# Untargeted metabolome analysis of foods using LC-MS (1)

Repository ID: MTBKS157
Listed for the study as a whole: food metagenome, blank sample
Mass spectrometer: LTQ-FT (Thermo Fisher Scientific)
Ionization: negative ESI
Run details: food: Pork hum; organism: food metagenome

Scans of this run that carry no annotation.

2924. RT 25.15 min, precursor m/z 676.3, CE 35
529.2 23
547.6 48
614.3 42
640.4 81
641.3 217
658.3 999
659.5 133
661.5 41

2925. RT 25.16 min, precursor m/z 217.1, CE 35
181.1 24
187.1 999
199.1 23

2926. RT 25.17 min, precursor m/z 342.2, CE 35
227.1 999
297.9 26
305.8 21

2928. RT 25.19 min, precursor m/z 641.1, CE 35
211.1 341
225.1 115
362.2 779
363.2 203
376.1 316
418.0 133
472.2 440
490.2 999
491.3 86
510.4 138
511.5 303
512.2 104
576.4 92
598.2 216
610.6 293
622.4 145
623.3 283
632.2 99

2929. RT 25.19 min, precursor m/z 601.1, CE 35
322.2 133
376.2 999
418.2 105
432.2 123
436.0 89
450.2 522
472.3 232
490.2 127
548.1 110
554.4 111
556.4 111
558.3 336
559.2 65
565.3 60
566.5 75
582.2 304
583.2 350
591.5 302

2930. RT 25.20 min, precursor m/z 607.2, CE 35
571.2 44
589.2 999
598.5 21

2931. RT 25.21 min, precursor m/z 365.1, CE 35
245.2 999
323.2 22
347.1 21

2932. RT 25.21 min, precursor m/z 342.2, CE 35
225.3 47
227.2 999
244.3 47
284.5 26
298.6 25
306.3 34
324.2 64

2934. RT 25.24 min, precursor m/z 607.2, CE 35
440.2 25
485.3 38
571.4 66
589.4 999

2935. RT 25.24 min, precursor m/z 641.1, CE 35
344.3 230
362.0 999
376.2 542
430.0 189
466.3 313
469.7 148
472.4 308
490.2 966
493.3 206
494.3 274
498.4 186
511.3 581
512.4 209
551.1 292
560.0 225
597.3 158
598.1 243
622.7 570

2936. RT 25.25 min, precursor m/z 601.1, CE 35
322.2 162
355.3 117
359.4 107
363.3 171
376.1 999
418.1 405
432.3 140
437.4 135
450.1 646
451.3 135
454.2 105
472.0 392
490.3 518
557.5 206
558.4 675
564.3 141
570.4 107
582.4 515

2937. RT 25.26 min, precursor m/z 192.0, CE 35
113.9 776
157.9 999

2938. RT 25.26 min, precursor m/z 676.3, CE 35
469.1 39
494.0 27
511.1 44
529.3 111
561.4 101
583.3 27
593.2 38
597.6 22
614.3 52
632.5 27
640.4 82
641.3 250
656.4 28
657.7 88
658.3 999
659.5 95

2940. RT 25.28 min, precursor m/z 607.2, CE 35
440.2 32
485.4 27
571.3 57
589.3 999

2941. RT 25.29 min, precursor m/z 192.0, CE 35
113.9 999
157.9 695

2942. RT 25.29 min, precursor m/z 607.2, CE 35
485.0 21
571.2 37
589.2 999
590.2 303

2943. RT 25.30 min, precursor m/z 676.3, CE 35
346.2 25
370.3 27
414.3 26
529.2 67
530.6 21
544.0 22
561.4 81
591.7 21
603.8 41
614.4 124
632.2 60
641.1 405
642.3 21
658.2 999
659.2 100

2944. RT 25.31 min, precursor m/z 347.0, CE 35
128.0 110
167.2 41
208.0 58
211.0 582
217.1 129
228.4 54
231.3 33
271.3 45
273.0 45
279.2 106
285.2 38
298.3 44
301.1 51
302.4 34
303.2 33
311.1 62
328.2 999
329.2 320

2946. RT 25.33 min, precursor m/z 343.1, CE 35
100.9 32
113.0 241
119.0 142
125.2 36
143.0 162
161.0 162
179.0 999
225.1 148
226.0 29
227.2 72
228.3 84
231.1 34
255.1 71
283.1 59
297.1 77
299.1 113
306.9 123
325.2 58

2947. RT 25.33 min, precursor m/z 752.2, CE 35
501.3 22
605.5 68
623.6 30
670.4 62
688.5 66
704.4 37
706.2 32
716.3 122
734.3 999

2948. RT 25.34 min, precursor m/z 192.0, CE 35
114.0 689
158.0 999

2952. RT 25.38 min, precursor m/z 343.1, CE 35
101.0 106
112.9 128
119.0 94
130.9 93
143.0 206
148.8 51
160.4 40
161.1 121
179.0 999
181.0 45
225.1 132
226.2 116
227.3 45
228.3 59
231.1 54
299.1 137
307.2 106
325.0 67

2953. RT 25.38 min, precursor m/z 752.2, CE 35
458.3 36
605.5 173
670.3 94
688.4 57
716.2 58
721.4 31
722.4 23
731.1 22
733.5 48
734.3 999

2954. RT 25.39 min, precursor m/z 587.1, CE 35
225.1 596
347.1 632
358.4 82
395.3 31
403.1 32
437.2 45
456.2 100
457.3 60
471.8 59
475.1 927
530.1 34
541.3 68
551.7 52
552.3 170
568.5 141
569.4 999
570.5 36
577.2 50

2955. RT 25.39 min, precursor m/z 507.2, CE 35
277.2 50
357.3 72
374.1 48
375.2 117
392.2 47
414.8 32
464.2 26
471.0 70
472.3 674
473.1 45
489.2 999
490.3 263

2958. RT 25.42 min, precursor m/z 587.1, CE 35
225.0 473
249.0 27
347.1 566
358.2 48
369.3 31
451.1 33
454.4 60
456.3 182
457.3 103
471.4 31
475.3 999
476.1 27
501.3 26
552.4 131
568.3 107
569.3 747
570.3 52
578.4 32

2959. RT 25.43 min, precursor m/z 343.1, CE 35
112.9 195
118.9 145
131.0 62
142.9 194
161.0 217
179.0 999
214.1 86
225.1 382
226.2 168
227.1 75
228.0 66
231.1 53
255.0 64
283.1 79
298.9 126
307.2 160
324.1 65
325.1 120

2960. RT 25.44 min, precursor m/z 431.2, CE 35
413.2 999

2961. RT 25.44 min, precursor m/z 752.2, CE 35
597.4 29
605.4 209
670.2 45
688.2 23
704.3 57
716.4 127
734.3 999

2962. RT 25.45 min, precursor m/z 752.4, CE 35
404.8 35
440.2 31
450.5 22
458.4 31
494.2 21
605.5 204
670.3 58
685.8 28
688.5 34
704.3 30
716.3 144
722.2 21
734.4 999

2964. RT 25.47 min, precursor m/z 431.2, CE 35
413.2 999

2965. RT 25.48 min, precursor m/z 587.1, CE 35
225.1 379
284.2 40
347.1 633
358.3 47
369.1 38
451.1 41
456.2 259
457.2 164
471.3 56
475.2 769
476.3 40
527.1 42
551.1 75
552.4 163
557.4 38
568.3 225
569.4 999
570.5 121

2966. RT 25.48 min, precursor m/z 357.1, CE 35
127.0 60
128.0 172
129.0 114
146.1 638
187.1 796
209.0 210
211.3 90
225.1 78
227.1 140
242.2 68
243.1 77
244.1 58
264.3 62
280.0 203
282.2 357
313.2 282
339.1 999
339.9 143

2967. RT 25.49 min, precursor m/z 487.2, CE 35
210.0 24
224.1 27
233.3 35
331.1 48
343.3 27
347.2 56
356.2 27
389.3 999
412.4 23
419.6 48
442.5 36
445.3 104
451.3 51
452.3 22
457.1 45
468.3 312
469.4 373
470.3 71

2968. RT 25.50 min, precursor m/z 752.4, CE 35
597.4 31
605.5 218
670.3 80
688.2 53
716.4 136
717.6 30
721.6 27
734.4 999

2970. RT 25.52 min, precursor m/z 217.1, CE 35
187.0 999

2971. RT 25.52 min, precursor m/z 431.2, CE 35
413.3 999

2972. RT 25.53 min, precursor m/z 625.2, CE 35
211.1 161
225.1 139
344.0 21
360.1 56
362.2 695
363.3 28
430.3 39
447.2 22
472.3 147
474.4 66
490.2 999
491.2 101
496.2 20
527.6 37
537.4 26
582.2 89
589.2 22
607.2 26

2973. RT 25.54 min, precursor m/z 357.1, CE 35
127.9 171
146.0 307
169.0 64
187.1 689
209.0 159
227.3 54
244.2 76
245.2 58
261.3 88
267.3 70
280.2 226
282.2 119
295.4 49
311.2 46
313.3 138
338.3 47
339.2 999
340.2 101

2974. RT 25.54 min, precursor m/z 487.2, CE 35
172.9 26
224.2 44
244.2 21
259.2 27
340.2 23
355.3 49
372.2 45
389.3 999
397.3 39
427.4 21
441.0 34
443.4 27
445.3 61
452.3 37
468.3 185
469.3 326
470.4 49
478.3 50

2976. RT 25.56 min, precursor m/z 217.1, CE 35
187.1 999

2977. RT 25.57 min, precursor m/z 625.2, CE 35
207.0 33
211.1 197
225.1 97
246.2 31
344.2 47
360.3 52
362.1 635
396.3 40
462.0 38
472.2 238
473.3 32
474.2 57
490.1 999
571.1 32
582.3 60
606.5 45
607.4 38
616.5 36

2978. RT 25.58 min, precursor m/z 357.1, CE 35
127.8 330
146.0 403
187.1 635
209.2 173
211.1 56
244.1 171
245.1 62
264.3 124
267.1 80
280.1 186
282.2 235
289.0 50
295.3 94
311.0 69
313.2 61
338.3 161
339.2 999
340.0 58

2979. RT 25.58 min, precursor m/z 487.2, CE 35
173.1 22
257.3 35
258.3 25
327.2 20
331.1 29
355.0 40
382.5 22
389.3 999
395.4 31
443.0 46
445.4 60
452.2 35
456.4 22
457.3 28
468.4 220
469.4 333
470.3 93
479.0 30

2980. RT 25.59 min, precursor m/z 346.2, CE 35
104.0 30
128.0 517
146.1 65
181.1 40
187.2 76
211.0 241
217.1 999
223.2 78
242.1 42
282.1 22
284.1 52
301.4 51
302.1 114
311.1 131
312.0 29
328.1 416

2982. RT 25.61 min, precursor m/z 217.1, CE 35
187.0 999
199.1 20

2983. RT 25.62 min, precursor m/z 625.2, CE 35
211.1 238
225.1 95
337.4 40
360.2 41
362.1 665
369.3 23
436.7 22
458.3 34
472.2 76
490.1 999
491.2 29
574.3 21
581.9 73
582.5 69
583.5 28
588.5 33
589.3 27
606.2 82

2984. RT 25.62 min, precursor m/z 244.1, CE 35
112.9 436
130.1 532
168.8 29
187.1 24
210.2 79
226.1 56
227.1 999

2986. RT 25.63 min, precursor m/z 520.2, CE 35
306.1 30
370.3 22
375.3 22
391.4 21
405.1 41
422.0 27
462.4 28
464.2 23
467.3 108
470.4 21
475.9 41
484.6 58
485.3 542
501.6 114
502.3 999
503.0 38

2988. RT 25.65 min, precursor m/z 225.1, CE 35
154.0 37
181.1 999
207.0 35

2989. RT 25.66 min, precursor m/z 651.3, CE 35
236.1 103
272.2 68
316.4 61
516.2 60
520.2 86
527.5 60
553.1 59
564.4 67
589.5 90
594.3 59
604.8 83
607.4 426
617.5 91
621.3 107
629.6 70
633.3 999
634.0 68
642.3 70

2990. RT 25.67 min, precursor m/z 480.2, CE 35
240.2 42
257.4 44
345.2 89
355.3 121
370.3 158
372.2 66
380.9 52
397.0 84
399.2 999
410.4 39
414.3 799
416.3 65
418.3 71
436.6 143
444.3 40
445.8 77
462.2 195
463.2 630

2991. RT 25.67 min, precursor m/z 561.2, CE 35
187.2 90
217.2 999
226.2 47
343.2 378
410.7 63
429.3 91
457.3 60
463.2 98
470.4 58
473.3 135
507.0 49
515.4 88
524.4 70
525.5 210
531.5 200
542.6 481
543.3 585
544.3 74

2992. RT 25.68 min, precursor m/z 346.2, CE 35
103.9 78
128.0 840
181.1 71
187.1 188
210.9 713
217.2 999
218.4 129
242.2 198
258.2 44
278.4 73
284.1 153
302.2 201
310.1 102
311.2 290
315.4 100
316.3 45
328.2 867
329.0 52

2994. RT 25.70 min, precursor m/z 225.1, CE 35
154.1 55
163.1 27
179.0 26
181.1 999
207.0 29

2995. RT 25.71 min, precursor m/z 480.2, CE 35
239.1 34
240.3 39
327.3 65
337.2 53
345.3 113
348.1 37
352.3 41
355.3 237
370.3 78
399.3 828
414.3 999
415.2 35
416.4 76
418.3 43
436.3 36
444.4 46
462.3 208
463.3 751

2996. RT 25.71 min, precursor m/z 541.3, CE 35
187.0 169
242.2 118
258.1 105
270.9 93
299.1 182
301.0 102
361.1 85
371.2 223
428.3 74
451.2 109
457.4 254
466.2 92
495.0 73
497.4 91
505.3 999
507.4 82
511.4 86
523.2 407

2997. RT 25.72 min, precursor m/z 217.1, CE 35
187.1 126
188.0 999
200.0 27

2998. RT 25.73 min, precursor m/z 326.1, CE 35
100.8 24
143.0 30
160.9 74
162.1 45
164.0 222
180.2 32
206.0 93
225.6 23
236.1 999
248.2 66
251.7 21
255.9 48
260.0 55
266.3 114
278.1 702
279.9 120
282.2 604
308.1 78

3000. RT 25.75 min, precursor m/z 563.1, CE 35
211.1 42
225.0 77
305.4 42
323.1 331
343.4 56
352.2 117
383.1 55
407.9 33
433.1 197
445.4 69
451.2 999
467.2 45
503.2 33
520.3 371
521.0 34
526.6 36
533.4 185
545.0 184

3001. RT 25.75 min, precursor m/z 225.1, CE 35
154.0 32
163.1 37
179.0 21
181.1 999
207.1 34

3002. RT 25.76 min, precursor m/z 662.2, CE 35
210.8 45
275.3 75
309.1 118
323.1 74
357.1 101
371.3 51
389.1 999
485.3 47
533.4 230
546.9 47
564.4 132
599.8 58
613.5 224
626.3 81
640.6 42
643.4 168
644.3 340
645.2 42

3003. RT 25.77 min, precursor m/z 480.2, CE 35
200.2 82
301.3 58
310.3 66
345.3 83
348.2 73
349.5 57
352.1 57
355.2 271
364.2 55
370.2 287
372.4 50
399.4 841
400.3 49
414.3 999
436.0 176
444.6 89
462.5 688
463.2 697

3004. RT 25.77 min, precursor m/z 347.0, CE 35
128.0 208
150.8 38
203.3 59
208.2 48
211.1 999
217.2 186
259.3 48
260.2 26
263.1 39
298.3 43
301.1 282
302.4 215
303.0 75
311.4 46
316.1 31
328.2 354
329.2 221
330.3 54

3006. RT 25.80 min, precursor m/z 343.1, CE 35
100.9 75
113.0 84
118.9 123
131.0 46
142.9 65
145.2 39
159.1 60
161.0 95
163.1 62
179.0 999
225.1 145
226.0 59
226.8 34
245.3 52
282.8 99
299.2 77
307.0 284
324.4 33

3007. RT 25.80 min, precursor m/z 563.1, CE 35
225.0 90
279.9 33
323.2 170
336.2 23
337.3 47
339.2 29
345.1 23
379.3 24
398.3 41
433.2 52
451.2 999
518.3 33
520.1 94
527.2 21
544.3 44
545.4 38

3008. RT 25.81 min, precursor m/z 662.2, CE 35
309.1 220
316.6 42
355.1 34
357.2 150
389.2 999
402.3 41
533.1 276
538.3 37
561.7 37
564.4 230
593.5 66
594.8 101
607.2 60
613.6 208
617.5 35
643.5 251
644.3 201
652.9 95

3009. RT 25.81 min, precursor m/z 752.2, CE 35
587.3 24
636.7 21
670.3 83
688.4 46
704.4 38
708.6 29
716.3 76
719.6 20
733.2 62
734.4 999

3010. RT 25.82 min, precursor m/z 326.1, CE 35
133.2 24
163.0 64
164.0 235
204.0 38
206.1 107
214.0 27
236.0 999
239.1 37
258.2 32
266.2 139
278.2 403
280.1 55
281.3 24
282.3 269
283.2 53
288.0 56
290.2 66
308.2 60

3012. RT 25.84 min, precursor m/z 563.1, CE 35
206.9 21
225.0 115
323.0 176
337.1 100
339.2 22
408.1 54
433.1 92
451.1 999
452.3 30
519.4 20
520.3 129
521.1 27
544.4 46
545.5 29

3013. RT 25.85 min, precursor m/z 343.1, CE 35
100.9 51
113.0 313
118.9 121
130.9 81
142.9 243
161.1 303
162.9 59
179.0 999
196.5 48
213.3 34
225.2 95
225.9 44
231.1 92
252.3 35
255.0 46
275.1 147
299.1 62
307.2 215

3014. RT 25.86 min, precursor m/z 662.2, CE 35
357.3 162
389.2 999
497.3 47
527.2 54
533.1 168
539.0 44
564.2 313
594.7 66
606.8 63
613.1 107
613.8 97
615.8 52
622.4 50
642.3 50
643.5 126
644.3 317
652.1 83
653.4 107

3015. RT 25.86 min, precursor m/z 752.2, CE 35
458.2 32
569.4 25
587.2 32
670.3 156
688.3 82
703.2 28
704.2 29
716.3 51
722.2 22
734.4 999

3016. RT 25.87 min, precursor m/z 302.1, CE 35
244.3 22
258.1 112
267.1 141
271.8 33
284.1 999
